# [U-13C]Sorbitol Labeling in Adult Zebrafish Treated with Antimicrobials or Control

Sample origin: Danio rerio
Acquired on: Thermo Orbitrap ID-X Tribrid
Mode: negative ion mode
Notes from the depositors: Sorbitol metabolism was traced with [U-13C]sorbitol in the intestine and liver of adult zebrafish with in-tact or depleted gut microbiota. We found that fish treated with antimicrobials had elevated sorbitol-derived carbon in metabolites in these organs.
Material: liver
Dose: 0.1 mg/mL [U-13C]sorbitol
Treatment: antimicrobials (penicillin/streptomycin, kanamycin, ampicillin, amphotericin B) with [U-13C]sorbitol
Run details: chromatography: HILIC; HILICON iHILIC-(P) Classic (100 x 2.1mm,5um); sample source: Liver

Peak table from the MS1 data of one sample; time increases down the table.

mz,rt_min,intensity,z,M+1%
98.972,8.59,3.0e3,-,-
141.020,8.60,1.3e4,-,-
89.026,8.60,2.5e3,-,-
88.040,8.61,2.3e4,-,-
271.004,8.61,2.2e4,1,4
75.009,8.62,3.8e3,-,-
114.936,8.63,1.8e4,-,-
119.037,8.63,1.5e4,-,-
418.001,8.63,3.7e3,-,-
128.010,8.63,2.7e3,-,-
136.863,8.63,2.5e3,-,-
119.976,8.64,3.1e3,-,-
111.021,8.64,2.6e3,-,-
124.004,8.65,6.4e3,-,-
156.998,8.66,4.4e3,-,-
99.020,8.66,3.5e3,-,-
120.038,8.67,2.3e4,-,-
181.966,8.67,3.7e3,-,-
87.004,8.67,2.7e3,-,-
226.998,8.67,2.3e3,-,-
208.985,8.68,1.2e4,-,-
195.051,8.70,5.3e3,-,-
157.087,8.70,3.0e3,-,-
68.996,8.71,3.8e4,-,-
114.936,8.71,2.5e4,-,-
87.003,8.71,4.7e3,-,-
145.050,8.71,3.5e3,-,-
98.972,8.72,7.2e3,-,-
96.976,8.74,4.5e3,-,-
195.052,8.74,3.7e3,-,-
98.972,8.74,3.5e3,-,-
113.989,8.74,2.8e3,-,-
365.136,8.75,2.6e3,1,29
134.895,8.76,6.1e3,-,-
136.863,8.76,3.1e3,-,-
121.031,8.77,4.4e3,-,-
114.020,8.77,2.5e3,-,-
243.011,8.79,3.7e3,-,-
292.058,8.80,3.5e3,-,-
111.020,8.80,3.4e3,-,-
109.041,8.80,2.5e3,-,-
142.020,8.81,1.8e4,-,-
145.064,8.81,1.6e4,-,-
126.004,8.81,3.0e3,-,-
154.062,8.83,3.0e4,1,6
313.113,8.83,9.4e3,1,14
203.020,8.83,6.0e3,-,-
208.057,8.83,4.8e3,-,-
254.017,8.83,3.5e3,-,-
291.131,8.83,3.0e3,-,-
165.040,8.83,2.5e3,-,-
181.038,8.83,2.4e3,-,-
128.035,8.84,2.2e4,1,4
146.059,8.84,7.3e3,-,-
227.065,8.86,9.5e3,-,-
109.041,8.86,5.0e3,-,-
401.130,8.86,4.7e3,-,-
127.015,8.86,3.8e3,-,-
99.020,8.86,2.9e3,-,-
115.041,8.86,2.8e3,-,-
230.039,8.87,9.9e3,-,-
136.863,8.88,3.0e3,-,-
112.999,8.89,9.9e3,-,-
109.041,8.89,2.9e3,-,-
167.044,8.90,3.5e3,-,-
174.986,8.90,2.5e3,-,-
89.026,8.91,2.7e3,-,-
131.035,8.92,2.4e4,-,-
249.046,8.93,2.6e3,-,-
120.039,8.94,1.6e4,-,-
146.046,8.94,7.3e3,-,-
121.031,8.94,3.9e3,-,-
104.035,8.94,3.3e3,-,-
226.998,8.94,2.7e3,-,-
100.004,8.98,2.7e3,-,-
173.424,8.99,3.1e3,-,-
143.108,9.00,5.1e3,-,-
320.092,9.00,3.9e3,-,-
114.936,9.02,4.1e4,-,-
101.061,9.03,3.1e3,-,-
103.956,9.04,3.1e3,-,-
157.123,9.05,1.8e4,-,-
76.970,9.05,3.1e3,-,-
99.008,9.05,3.0e3,-,-
74.025,9.07,3.2e3,-,-
88.004,9.08,5.6e3,-,-
114.019,9.10,5.1e3,-,-
106.041,9.10,3.1e3,-,-
213.049,9.10,2.5e3,-,-
127.897,9.11,1.5e4,-,-
132.049,9.11,2.5e3,-,-
216.023,9.11,2.4e3,-,-
116.935,9.12,2.1e4,-,-
175.029,9.12,7.6e3,-,-
200.050,9.12,5.9e3,-,-
175.030,9.12,4.5e3,-,-
121.031,9.12,3.7e3,-,-
113.036,9.13,9.2e3,-,-
106.041,9.13,4.1e3,-,-
238.020,9.14,1.5e4,-,-
119.039,9.15,3.6e3,-,-
88.041,9.15,3.2e3,-,-
211.001,9.15,2.7e3,-,-
87.009,9.16,1.6e4,-,-
147.946,9.16,1.5e4,-,-
115.004,9.16,9.9e3,-,-
149.945,9.16,6.0e3,-,-
78.959,9.16,3.1e3,-,-
260.002,9.16,2.3e3,-,-
214.832,9.17,2.4e3,-,-
95.025,9.18,3.4e3,-,-
124.041,9.18,3.3e3,-,-
175.028,9.19,8.1e3,-,-
169.098,9.19,2.7e3,-,-
120.039,9.20,1.9e4,1,7
121.031,9.20,2.8e3,-,-
195.051,9.23,3.7e3,-,-
74.025,9.24,1.0e4,-,-
141.020,9.25,1.2e4,-,-
236.004,9.25,2.8e3,-,-
134.866,9.26,6.5e3,-,-
135.045,9.26,2.7e3,-,-
111.020,9.27,3.5e3,-,-
254.015,9.28,1.4e4,1,9
134.865,9.28,5.9e3,-,-
189.013,9.28,5.3e3,-,-
226.996,9.28,4.9e3,-,-
101.061,9.28,2.8e3,-,-
130.087,9.29,2.6e4,-,-
78.959,9.29,1.4e4,-,-
161.045,9.29,8.1e3,-,-
341.109,9.29,6.1e3,-,-
179.046,9.29,3.5e3,-,-
263.070,9.29,2.6e3,-,-
404.105,9.29,2.4e3,-,-
136.863,9.30,3.2e3,-,-
80.975,9.30,2.5e3,-,-
116.928,9.31,4.7e3,-,-
112.052,9.32,1.4e4,1,5
110.985,9.32,7.7e3,-,-
151.043,9.33,4.7e3,-,-
98.972,9.33,3.8e3,-,-
75.009,9.34,1.1e4,-,-
131.046,9.35,2.6e3,-,-
102.056,9.36,4.5e3,-,-
143.991,9.37,5.1e3,-,-
115.076,9.37,3.0e3,-,-
106.041,9.37,2.7e3,-,-
120.038,9.38,3.0e4,-,-
111.020,9.39,4.1e3,-,-
99.008,9.39,3.4e3,-,-
138.020,9.40,2.4e3,-,-
141.013,9.41,3.4e3,-,-
116.973,9.41,2.4e3,-,-
121.029,9.42,6.8e3,-,-
121.031,9.42,4.4e3,-,-
116.972,9.42,3.9e3,-,-
92.025,9.42,3.0e3,-,-
156.991,9.43,3.1e4,-,-
233.154,9.43,3.2e3,-,-
123.989,9.44,2.8e3,-,-
259.065,9.45,2.3e3,-,-
82.041,9.48,7.2e3,-,-
195.051,9.48,3.8e3,-,-
156.998,9.48,3.0e3,-,-
156.001,9.49,4.1e3,-,-
131.083,9.50,4.1e4,-,-
116.036,9.51,2.6e3,-,-
95.025,9.51,2.5e3,-,-
256.091,9.52,3.8e3,-,-
99.020,9.53,4.7e3,-,-
175.092,9.53,3.4e3,-,-
121.944,9.53,2.8e3,-,-
98.967,9.53,2.7e3,-,-
173.423,9.54,3.0e3,-,-
96.970,9.55,1.9e4,-,-
119.947,9.55,1.0e4,-,-
99.007,9.55,5.3e3,-,-
239.077,9.56,4.3e4,1,6
179.056,9.56,2.3e4,1,5
181.009,9.57,3.6e3,-,-
196.938,9.57,3.2e3,-,-
113.989,9.57,2.8e3,-,-
242.051,9.57,2.6e3,-,-
73.030,9.58,3.8e4,-,-
123.989,9.58,6.6e3,-,-
159.066,9.58,4.3e3,-,-
215.032,9.58,3.9e3,-,-
88.041,9.58,2.9e3,-,-
136.863,9.58,2.6e3,-,-
120.039,9.59,2.1e4,-,-
214.048,9.59,1.8e4,1,8
174.992,9.59,4.5e3,-,-
204.970,9.59,2.8e3,-,-
121.031,9.60,4.3e3,-,-
76.970,9.60,3.9e3,-,-
116.973,9.60,2.3e3,-,-
102.056,9.60,2.3e3,-,-
180.030,9.61,5.0e3,-,-
156.998,9.61,2.4e3,-,-
74.025,9.62,2.7e3,-,-
99.006,9.63,1.0e4,-,-
143.035,9.63,7.8e3,-,-
103.040,9.64,3.6e4,-,-
227.201,9.64,3.6e3,-,-
116.035,9.64,3.4e3,-,-
135.030,9.65,6.9e3,-,-
159.030,9.65,4.9e3,-,-
143.071,9.65,3.7e3,-,-
202.026,9.65,3.4e3,-,-
346.042,9.65,2.5e3,-,-
346.067,9.66,3.3e3,-,-
105.019,9.66,2.4e3,-,-
146.025,9.67,5.6e3,-,-
134.047,9.67,2.4e3,-,-
428.059,9.68,1.1e4,1,14
270.101,9.68,6.8e3,-,-
431.034,9.68,6.1e3,-,-
404.015,9.68,4.1e3,-,-
111.020,9.68,3.2e3,-,-
201.025,9.69,9.1e3,-,-
409.051,9.69,4.4e3,-,-
510.062,9.69,4.1e3,-,-
156.998,9.69,3.0e3,-,-
89.026,9.69,2.8e3,-,-
368.038,9.71,7.5e3,1,15
121.039,9.71,4.9e3,-,-
141.013,9.71,3.4e3,-,-
217.003,9.72,4.6e4,-,-
348.062,9.72,4.0e3,-,-
347.053,9.72,3.4e3,-,-
158.046,9.73,3.7e3,-,-
76.970,9.73,2.3e3,-,-
134.047,9.74,2.4e3,-,-
202.079,9.75,7.1e3,-,-
256.236,9.75,3.6e3,-,-
82.041,9.75,2.9e3,-,-
293.176,9.76,1.2e4,1,22
156.991,9.77,2.9e4,-,-
283.264,9.77,9.1e3,-,-
88.041,9.77,5.0e3,-,-
223.020,9.77,4.6e3,-,-
173.423,9.77,3.1e3,-,-
129.056,9.78,6.8e3,-,-
151.043,9.78,4.2e3,-,-
96.970,9.79,1.4e4,-,-
99.020,9.80,5.9e3,-,-
121.031,9.81,4.3e3,1,17
96.976,9.81,2.9e3,-,-
73.030,9.83,3.1e4,-,-
156.998,9.83,2.9e3,-,-
306.085,9.84,4.0e3,-,-
286.060,9.85,2.7e3,-,-
233.156,9.85,2.4e3,-,-
223.798,9.85,2.4e3,-,-
111.020,9.86,5.1e3,-,-
350.041,9.86,5.0e3,-,-
156.998,9.86,2.8e3,-,-
328.059,9.87,2.6e4,1,9
212.834,9.87,3.1e3,-,-
391.054,9.87,2.8e3,-,-
102.057,9.87,2.5e3,-,-
147.030,9.88,2.6e4,-,-
255.233,9.88,2.3e4,-,-
214.832,9.88,2.8e3,-,-
157.050,9.88,2.5e3,-,-
114.936,9.89,5.3e4,-,-
119.037,9.90,1.2e4,1,8
272.088,9.90,2.8e3,-,-
308.072,9.91,1.8e4,1,12
308.081,9.91,4.8e3,-,-
130.060,9.91,2.6e3,-,-
128.035,9.92,3.8e4,-,-
180.031,9.92,2.9e3,-,-
306.068,9.93,5.5e3,-,-
78.959,9.94,6.1e3,-,-
132.041,9.96,1.2e4,-,-
175.047,9.97,1.7e4,-,-
243.083,9.97,1.0e4,-,-
75.009,9.97,3.8e3,-,-
89.035,9.98,3.0e3,-,-
173.424,9.99,2.6e3,-,-
662.103,10.00,1.5e4,1,27
78.959,10.01,1.5e4,-,-
329.112,10.01,6.0e3,-,-
147.043,10.01,4.0e3,-,-
180.031,10.01,2.5e3,-,-
209.041,10.02,3.4e3,-,-
293.099,10.02,3.4e3,-,-
99.007,10.02,3.2e3,-,-
112.999,10.04,6.3e3,-,-
315.081,10.05,9.9e3,1,12
228.049,10.05,9.1e3,1,11
134.866,10.05,6.6e3,-,-
101.025,10.05,4.8e3,-,-
337.063,10.05,3.9e3,-,-
78.959,10.06,9.8e3,-,-
243.011,10.06,4.8e3,-,-
173.423,10.06,3.1e3,-,-
168.028,10.08,1.2e4,-,-
101.061,10.08,3.2e3,-,-
173.058,10.09,2.4e3,-,-
161.046,10.10,2.3e3,-,-
141.020,10.11,1.6e4,-,-
173.056,10.11,5.7e3,-,-
250.031,10.11,4.7e3,1,10
177.040,10.11,4.1e3,-,-
68.996,10.12,3.4e4,-,-
231.023,10.12,9.0e3,-,-
73.030,10.13,2.9e4,-,-
98.025,10.13,4.9e3,-,-
181.038,10.14,2.6e3,-,-
156.998,10.15,2.5e3,-,-
120.038,10.17,2.0e4,-,-
113.989,10.18,3.0e3,-,-
98.025,10.20,1.1e4,-,-
125.900,10.21,4.3e4,-,-
156.998,10.21,2.4e3,-,-
83.025,10.22,2.6e4,-,-
173.423,10.22,2.9e3,-,-
68.996,10.23,4.6e4,-,-
120.038,10.23,2.4e4,-,-
94.981,10.24,4.8e4,-,-
136.863,10.24,2.8e3,-,-
80.975,10.24,2.5e3,-,-
117.019,10.25,3.5e4,-,-
135.045,10.25,3.8e3,-,-
159.066,10.25,3.1e3,-,-
125.900,10.26,4.1e4,-,-
68.996,10.28,4.6e4,-,-
123.989,10.28,3.1e3,-,-
103.040,10.29,3.1e4,-,-
127.015,10.29,7.2e3,-,-
121.031,10.29,4.3e3,-,-
141.020,10.30,2.1e4,-,-
134.894,10.31,5.1e3,-,-
127.002,10.31,3.4e3,-,-
236.015,10.31,3.4e3,-,-
160.062,10.32,5.2e4,1,3
403.555,10.32,3.6e3,2,31
110.025,10.32,3.4e3,-,-
99.021,10.32,2.3e3,-,-
100.004,10.33,3.1e3,-,-
88.040,10.34,1.5e4,-,-
133.033,10.34,4.3e3,-,-
141.012,10.34,3.1e3,-,-
114.019,10.34,3.1e3,-,-
141.020,10.36,2.2e4,-,-
151.043,10.36,3.7e3,-,-
127.001,10.37,3.3e3,-,-
106.041,10.37,2.9e3,-,-
116.036,10.37,2.5e3,-,-
125.900,10.38,4.3e4,1,1
116.072,10.38,1.4e4,-,-
121.031,10.38,4.7e3,-,-
130.087,10.40,2.3e4,-,-
119.037,10.40,1.4e4,-,-
76.970,10.40,3.1e3,-,-
664.118,10.41,4.6e3,1,26
156.991,10.42,2.6e4,1,5
118.993,10.42,1.5e4,-,-
98.025,10.42,3.4e3,-,-
124.040,10.43,4.2e3,-,-
171.066,10.44,2.6e3,-,-
92.026,10.44,2.4e3,-,-
145.050,10.46,1.3e4,-,-
563.183,10.47,5.6e3,-,-
103.957,10.48,2.5e3,-,-
101.061,10.49,5.7e3,-,-
106.041,10.49,2.6e3,-,-
124.041,10.49,2.6e3,-,-
204.970,10.51,5.1e3,-,-
136.863,10.51,2.7e3,-,-
143.991,10.54,8.4e3,-,-
134.865,10.54,3.6e3,-,-
119.947,10.54,2.6e3,-,-
112.052,10.55,1.2e4,-,-
223.020,10.55,9.5e3,-,-
115.040,10.55,7.0e3,-,-
286.974,10.55,3.2e3,-,-
101.981,10.55,2.6e3,-,-
246.981,10.56,4.9e3,-,-
116.972,10.56,4.0e3,-,-
270.942,10.56,3.6e3,-,-
88.004,10.57,3.2e3,-,-
99.020,10.57,2.7e3,-,-
114.936,10.59,2.4e4,-,-
120.038,10.60,2.2e4,-,-
278.941,10.60,3.5e3,-,-
145.970,10.60,3.0e3,-,-
127.001,10.61,3.6e3,-,-
156.998,10.61,2.9e3,-,-
181.011,10.61,2.8e3,-,-
78.959,10.62,1.9e4,-,-
173.423,10.62,3.2e3,-,-
75.009,10.65,4.2e3,-,-
116.035,10.65,3.3e3,-,-
171.001,10.65,2.9e3,-,-
156.998,10.65,2.7e3,-,-
136.863,10.65,2.6e3,-,-
